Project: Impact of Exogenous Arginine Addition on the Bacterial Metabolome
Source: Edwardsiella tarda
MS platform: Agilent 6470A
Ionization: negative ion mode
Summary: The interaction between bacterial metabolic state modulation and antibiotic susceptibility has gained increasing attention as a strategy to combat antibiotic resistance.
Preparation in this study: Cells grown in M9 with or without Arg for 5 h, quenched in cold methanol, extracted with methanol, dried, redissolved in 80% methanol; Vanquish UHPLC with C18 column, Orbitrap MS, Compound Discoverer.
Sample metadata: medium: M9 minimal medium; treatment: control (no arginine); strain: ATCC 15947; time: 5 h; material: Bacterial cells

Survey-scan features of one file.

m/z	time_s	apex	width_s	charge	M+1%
361.0102	381	3.3e6	48	-	-
165.0996	381	2.8e6	4	-	-
497.0237	381	2.6e6	37	-	-
411.0075	381	2.6e6	58	-	-
449.0230	381	2.5e6	37	-	-
463.0014	381	2.2e6	51	-	-
495.0075	381	1.8e6	51	-	-
434.9891	381	1.7e6	54	-	-
377.0228	381	1.7e6	48	-	-
509.0235	381	1.7e6	43	-	-
493.0111	381	1.7e6	55	-	-
535.0209	381	1.4e6	48	-	-
330.9819	381	1.4e6	44	-	-
475.0011	381	1.4e6	60	-	-
507.0075	381	1.2e6	52	-	-
505.0311	381	1.1e6	55	-	-
521.0237	381	9.6e5	48	-	-
416.9799	381	8.3e5	12	-	-
421.0107	381	3.7e6	42	-	-
451.0014	381	3.6e6	45	-	-
435.0070	381	3.2e6	43	-	-
436.9698	381	3.1e6	4	1	40
403.0006	381	3.1e6	41	-	-
439.0011	381	3.1e6	43	-	-
395.0133	381	2.9e6	47	-	-
166.0497	381	2.5e6	5	-	-
428.9981	381	2.4e6	60	-	-
447.0076	381	2.2e6	57	-	-
324.2176	381	2.2e6	5	-	-
427.0014	381	1.9e6	62	-	-
446.1379	381	1.9e6	3	-	-
457.0107	381	1.8e6	56	-	-
545.0246	381	1.5e6	36	-	-
525.0179	381	1.5e6	48	-	-
300.1343	381	1.4e6	3	-	-
531.0080	381	1.4e6	54	-	-
257.1753	381	1.3e6	3	-	-
446.9891	381	1.3e6	59	-	-
193.0896	381	1.3e6	2	-	-
225.1488	381	1.3e6	3	-	-
493.0301	381	1.2e6	60	-	-
502.9946	381	9.7e5	45	-	-
473.0425	381	9.4e5	26	-	-
390.9824	381	8.6e5	42	-	-
450.9836	381	8.3e5	18	-	-
374.9886	382	4.3e6	21	-	-
378.1505	382	4.1e6	4	-	-
280.9846	382	3.3e6	31	-	-
337.0093	382	3.2e6	38	-	-
197.0194	382	2.9e6	4	-	-
449.0051	382	2.8e6	53	-	-
415.0010	382	2.8e6	49	-	-
375.0067	382	2.6e6	52	-	-
382.9949	382	2.5e6	52	-	-
482.9741	382	2.0e6	5	-	-
398.9886	382	1.9e6	51	-	-
511.0394	382	1.8e6	33	-	-
459.0267	382	1.8e6	41	-	-
412.9855	382	1.2e6	61	-	-
543.0080	382	1.2e6	45	-	-
393.0353	382	8.7e5	21	-	-
523.0411	382	8.3e5	7	-	-
342.9998	382	2.9e6	48	-	-
312.9911	382	2.6e6	45	-	-
407.0131	382	2.0e6	46	-	-
499.0021	382	1.6e6	53	-	-
421.9413	382	1.3e6	4	-	-
543.0463	382	1.0e6	33	-	-
487.0196	383	3.8e6	35	-	-
406.9948	383	3.2e6	38	-	-
408.9914	383	3.0e6	45	-	-
429.0168	383	2.3e6	54	-	-
357.0159	383	2.0e6	44	-	-
258.9809	383	2.0e6	26	-	-
425.0237	383	1.8e6	53	-	-
410.9889	383	1.4e6	51	-	-
388.9853	383	1.4e6	53	-	-
480.9917	383	1.4e6	50	-	-
463.0389	383	1.2e6	33	-	-
463.1607	383	1.1e6	4	-	-
557.0242	383	1.1e6	40	-	-
404.9795	383	1.1e6	39	-	-
206.9873	383	8.7e5	4	-	-
465.0353	383	8.3e5	32	-	-
423.0071	384	5.9e6	39	1	15
377.0036	384	4.5e6	29	-	-
269.1392	384	2.6e6	5	-	-
304.2125	384	2.4e6	4	-	-
249.1103	384	2.3e6	4	-	-
183.1380	384	2.0e6	3	-	-
391.0202	384	1.8e6	53	-	-
344.9788	384	1.6e6	12	-	-
383.0311	384	9.3e5	29	-	-
289.1055	384	6.0e6	4	-	-
221.1177	384	3.9e6	4	-	-
357.0929	384	3.1e6	4	-	-
503.9448	384	1.7e6	5	-	-
311.0873	384	1.5e6	3	-	-
311.1266	384	1.3e6	8	-	-
394.9945	385	2.4e6	50	-	-
